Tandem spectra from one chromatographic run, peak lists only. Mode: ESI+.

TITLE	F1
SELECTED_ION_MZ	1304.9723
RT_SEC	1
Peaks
701.9614 ... 1.000
703.9595 ... 0.497
683.9534 ... 0.255
1304.9673 ... 0.197
711.9575 ... 0.138
702.9639 ... 0.135
685.9500 ... 0.092
713.9528 ... 0.085
704.9630 ... 0.055
681.9551 ... 0.039
712.9684 ... 0.033
684.9525 ... 0.023
622.0237 ... 0.021

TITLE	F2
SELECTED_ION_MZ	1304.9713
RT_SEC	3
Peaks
701.9603 ... 1.000
703.9594 ... 0.401
683.9512 ... 0.213
711.9568 ... 0.175
1304.9669 ... 0.169
702.9630 ... 0.125
685.9513 ... 0.100
713.9578 ... 0.083
704.9565 ... 0.068
681.9586 ... 0.027
684.9724 ... 0.025

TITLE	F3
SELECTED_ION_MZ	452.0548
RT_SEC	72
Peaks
223.0709 ... 1.000
195.0772 ... 0.598
180.0108 ... 0.242
106.0673 ... 0.139
133.0785 ... 0.101
209.0365 ... 0.095
116.0717 ... 0.075
322.1387 ... 0.064
294.1499 ... 0.060
161.0716 ... 0.055
122.0609 ... 0.050
196.0823 ... 0.050
224.0707 ... 0.048
187.0538 ... 0.042

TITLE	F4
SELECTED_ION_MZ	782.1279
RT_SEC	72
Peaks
144.0812 ... 1.000
161.1071 ... 0.209
622.0283 ... 0.147
145.0839 ... 0.102
162.1122 ... 0.040
146.0889 ... 0.031
623.0346 ... 0.029

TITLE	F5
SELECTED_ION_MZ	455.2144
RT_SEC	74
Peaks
223.0721 ... 1.000
195.0757 ... 0.853
224.0747 ... 0.148
294.1447 ... 0.138
322.1412 ... 0.103
116.0710 ... 0.095
196.0829 ... 0.063
70.0654 ... 0.030
117.0740 ... 0.030
323.1354 ... 0.029
213.1208 ... 0.028
232.1420 ... 0.028
161.0679 ... 0.026

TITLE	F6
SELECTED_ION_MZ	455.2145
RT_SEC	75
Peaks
223.0713 ... 1.000
195.0774 ... 0.772
294.1428 ... 0.167
224.0748 ... 0.154
116.0706 ... 0.114
161.0713 ... 0.070
322.1378 ... 0.057
166.0514 ... 0.055
179.0830 ... 0.048
196.0826 ... 0.043
323.1419 ... 0.041
213.0864 ... 0.040
225.0779 ... 0.033
232.1442 ... 0.033

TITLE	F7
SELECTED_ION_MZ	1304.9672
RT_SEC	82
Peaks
701.9604 ... 1.000
703.9606 ... 0.423
713.9556 ... 0.160
683.9479 ... 0.151
702.9687 ... 0.145
711.9561 ... 0.120
704.9741 ... 0.117
1304.9662 ... 0.112
685.9421 ... 0.100
684.9553 ... 0.048

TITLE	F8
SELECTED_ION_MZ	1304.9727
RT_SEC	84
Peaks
701.9639 ... 1.000
703.9598 ... 0.428
711.9580 ... 0.315
683.9543 ... 0.267
1304.9669 ... 0.230
702.9750 ... 0.162
713.9550 ... 0.088
685.9711 ... 0.060

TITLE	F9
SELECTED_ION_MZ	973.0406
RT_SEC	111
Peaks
352.0166 ... 1.000
354.0173 ... 0.331
353.0203 ... 0.221
355.0200 ... 0.062
356.0122 ... 0.030
622.0397 ... 0.028

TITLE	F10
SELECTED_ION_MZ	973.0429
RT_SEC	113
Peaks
352.0173 ... 1.000
354.0136 ... 0.435
353.0211 ... 0.133
236.9836 ... 0.055
356.0156 ... 0.053
622.0285 ... 0.050

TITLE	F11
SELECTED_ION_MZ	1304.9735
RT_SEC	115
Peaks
701.9607 ... 1.000
703.9576 ... 0.425
683.9474 ... 0.227
1304.9629 ... 0.197
711.9525 ... 0.135
685.9460 ... 0.111
713.9517 ... 0.105
702.9585 ... 0.091
712.9622 ... 0.055

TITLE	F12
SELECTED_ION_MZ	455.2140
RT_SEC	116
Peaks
223.0717 ... 1.000
195.0768 ... 0.580
116.0714 ... 0.109
322.1453 ... 0.089
224.0733 ... 0.074
294.1466 ... 0.058
232.1445 ... 0.055
295.1497 ... 0.048
196.0812 ... 0.042
70.0666 ... 0.036
323.1425 ... 0.036
202.1236 ... 0.035
179.0828 ... 0.032

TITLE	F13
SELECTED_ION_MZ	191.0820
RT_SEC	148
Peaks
150.0914 ... 1.000
134.0606 ... 0.606
108.0810 ... 0.444
149.0842 ... 0.275
107.0732 ... 0.271
105.9628 ... 0.259
106.0669 ... 0.208
135.0450 ... 0.184
181.0752 ... 0.157
174.0919 ... 0.128
132.0829 ... 0.125
107.0490 ... 0.110
107.9591 ... 0.099
117.0575 ... 0.094

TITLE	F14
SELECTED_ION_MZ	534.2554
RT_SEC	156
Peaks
300.1544 ... 1.000
203.1032 ... 0.737
301.1570 ... 0.205
120.0823 ... 0.103
207.1120 ... 0.084
235.1109 ... 0.072
217.0981 ... 0.070
217.1343 ... 0.069
195.1127 ... 0.068
106.0660 ... 0.066
185.0945 ... 0.054
302.1629 ... 0.047
167.1192 ... 0.042
84.0445 ... 0.040

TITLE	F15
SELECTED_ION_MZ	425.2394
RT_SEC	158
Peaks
213.1238 ... 1.000
129.1038 ... 0.484
106.0664 ... 0.476
157.0971 ... 0.467
214.1194 ... 0.366
116.0726 ... 0.271
163.0878 ... 0.187
70.0669 ... 0.167
189.0677 ... 0.152
285.1909 ... 0.098
341.1546 ... 0.094
172.0419 ... 0.075
110.0723 ... 0.073
233.0608 ... 0.070

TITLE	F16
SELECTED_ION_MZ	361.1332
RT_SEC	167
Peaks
106.0661 ... 1.000
273.0690 ... 0.652
140.0173 ... 0.467
245.0754 ... 0.351
177.1030 ... 0.164
157.0426 ... 0.117
290.0952 ... 0.114
107.0701 ... 0.094
274.0725 ... 0.092
141.0199 ... 0.048
246.0753 ... 0.042
142.0125 ... 0.033
275.0714 ... 0.031
216.0482 ... 0.030

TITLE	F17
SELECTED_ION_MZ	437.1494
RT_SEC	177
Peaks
106.0655 ... 1.000
177.1018 ... 0.457
172.0420 ... 0.137
107.0701 ... 0.106
160.0433 ... 0.097
145.0802 ... 0.092
120.0793 ... 0.085
209.0739 ... 0.082
366.1107 ... 0.080
126.0351 ... 0.077
187.0519 ... 0.072
158.0289 ... 0.069
189.0710 ... 0.069
164.0533 ... 0.069

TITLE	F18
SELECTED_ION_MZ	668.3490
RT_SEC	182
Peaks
622.0289 ... 1.000
623.0292 ... 0.146
86.0971 ... 0.065
213.0891 ... 0.065
340.1498 ... 0.058
540.0125 ... 0.055
602.0342 ... 0.053
392.2067 ... 0.053
526.2844 ... 0.044
211.1522 ... 0.044
174.0905 ... 0.043
158.0260 ... 0.041
548.2762 ... 0.036

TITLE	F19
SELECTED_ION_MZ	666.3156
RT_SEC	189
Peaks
622.0301 ... 1.000
120.0818 ... 0.429
623.0283 ... 0.259
121.0844 ... 0.085
173.0951 ... 0.078
235.1108 ... 0.077
274.1263 ... 0.074
207.1109 ... 0.072
175.1210 ... 0.065
145.0603 ... 0.064
540.0033 ... 0.060
624.0367 ... 0.054
313.1238 ... 0.053
231.1162 ... 0.053

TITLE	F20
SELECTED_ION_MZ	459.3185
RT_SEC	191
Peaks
199.1801 ... 1.000
86.0975 ... 0.770
227.1757 ... 0.370
233.1497 ... 0.275
200.1840 ... 0.157
195.0754 ... 0.115
229.1535 ... 0.101
215.1396 ... 0.097
228.1777 ... 0.075
234.1515 ... 0.060
203.1235 ... 0.054
87.0999 ... 0.050
125.0727 ... 0.047
136.0789 ... 0.044

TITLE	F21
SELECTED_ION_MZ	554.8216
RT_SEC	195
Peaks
185.1645 ... 1.000
442.2776 ... 0.871
213.1602 ... 0.752
187.1076 ... 0.407
86.0969 ... 0.376
239.1503 ... 0.271
215.1397 ... 0.211
186.1691 ... 0.192
213.0876 ... 0.175
327.6826 ... 0.175
443.2750 ... 0.155
243.1345 ... 0.154
326.1823 ... 0.119
70.0671 ... 0.102

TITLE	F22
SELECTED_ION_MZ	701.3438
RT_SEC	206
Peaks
293.0971 ... 1.000
267.1162 ... 0.443
220.1354 ... 0.405
159.0578 ... 0.277
104.0537 ... 0.264
406.1811 ... 0.200
294.0995 ... 0.176
86.0994 ... 0.158
248.1268 ... 0.148
537.2787 ... 0.142
245.1844 ... 0.134
189.0705 ... 0.102
555.2951 ... 0.099
162.0564 ... 0.094

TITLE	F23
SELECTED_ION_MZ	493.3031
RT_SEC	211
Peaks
233.1654 ... 1.000
120.0811 ... 0.608
261.1595 ... 0.456
134.0829 ... 0.311
86.0981 ... 0.153
262.1643 ... 0.141
219.1494 ... 0.122
234.1698 ... 0.115
255.1121 ... 0.111
215.1403 ... 0.096
247.1439 ... 0.086
283.1062 ... 0.078
241.0970 ... 0.060
121.0859 ... 0.058

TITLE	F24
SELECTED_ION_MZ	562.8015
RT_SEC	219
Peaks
215.1388 ... 1.000
214.1197 ... 0.119
216.1400 ... 0.103
172.0738 ... 0.098
183.1482 ... 0.096
70.0673 ... 0.091
186.1254 ... 0.055
217.0822 ... 0.055
241.0948 ... 0.054
259.1008 ... 0.052
503.1617 ... 0.050
157.0965 ... 0.046
169.1350 ... 0.046
72.0821 ... 0.043

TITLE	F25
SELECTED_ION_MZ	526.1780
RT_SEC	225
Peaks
503.1625 ... 1.000
485.1510 ... 0.564
504.1658 ... 0.243
387.1864 ... 0.136
405.1981 ... 0.120
486.1533 ... 0.110
505.1637 ... 0.082
521.1727 ... 0.050
369.1782 ... 0.049
487.1516 ... 0.043
215.1378 ... 0.033
522.1859 ... 0.031
370.1812 ... 0.028
423.2083 ... 0.027

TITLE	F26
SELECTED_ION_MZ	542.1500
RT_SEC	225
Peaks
421.1667 ... 1.000
403.1600 ... 0.792
385.1472 ... 0.559
229.1554 ... 0.525
503.1648 ... 0.479
485.1477 ... 0.299
404.1601 ... 0.235
422.1729 ... 0.232
501.1252 ... 0.212
191.1186 ... 0.204
386.1481 ... 0.175
519.1279 ... 0.164
423.1711 ... 0.107
219.1134 ... 0.100

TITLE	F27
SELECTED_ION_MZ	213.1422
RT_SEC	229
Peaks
129.0482 ... 1.000
111.0382 ... 0.623
145.0452 ... 0.533
95.0069 ... 0.387
113.0166 ... 0.337
213.1413 ... 0.281
127.0323 ... 0.200
131.0272 ... 0.190
195.1315 ... 0.136
130.0479 ... 0.135
69.0473 ... 0.081
179.0963 ... 0.077
149.9392 ... 0.074
177.0831 ... 0.073

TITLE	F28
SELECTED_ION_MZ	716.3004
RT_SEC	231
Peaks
713.2704 ... 1.000
716.2988 ... 0.878
714.2708 ... 0.431
551.2182 ... 0.302
712.2653 ... 0.301
550.2145 ... 0.163
552.2138 ... 0.129
572.2601 ... 0.128
520.2081 ... 0.109
534.2470 ... 0.088
554.2430 ... 0.086
538.2170 ... 0.052
409.2350 ... 0.052
569.2289 ... 0.043

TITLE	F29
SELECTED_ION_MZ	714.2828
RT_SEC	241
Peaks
714.2851 ... 1.000
570.2418 ... 0.191
552.2335 ... 0.054
622.0293 ... 0.045
571.2482 ... 0.042
712.2639 ... 0.041
136.0774 ... 0.033
106.0688 ... 0.032
550.2252 ... 0.031
535.2151 ... 0.029
357.1940 ... 0.028

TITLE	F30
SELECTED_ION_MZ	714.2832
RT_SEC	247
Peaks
714.2837 ... 1.000
552.2302 ... 0.064
698.3167 ... 0.043
536.2655 ... 0.027
553.2343 ... 0.024
411.2498 ... 0.014
573.3026 ... 0.014
699.3200 ... 0.012
568.2022 ... 0.010
534.2217 ... 0.009
554.2335 ... 0.008
537.2741 ... 0.006
700.3133 ... 0.006
536.2110 ... 0.005

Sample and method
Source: Acinonyx jubatus
Mass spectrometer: maXis
Extract: 50% methanol
Treatment: diet transition phase 3
Material: feces
Method: C18 UHPLC, maXis Q-TOF, positive mode
Data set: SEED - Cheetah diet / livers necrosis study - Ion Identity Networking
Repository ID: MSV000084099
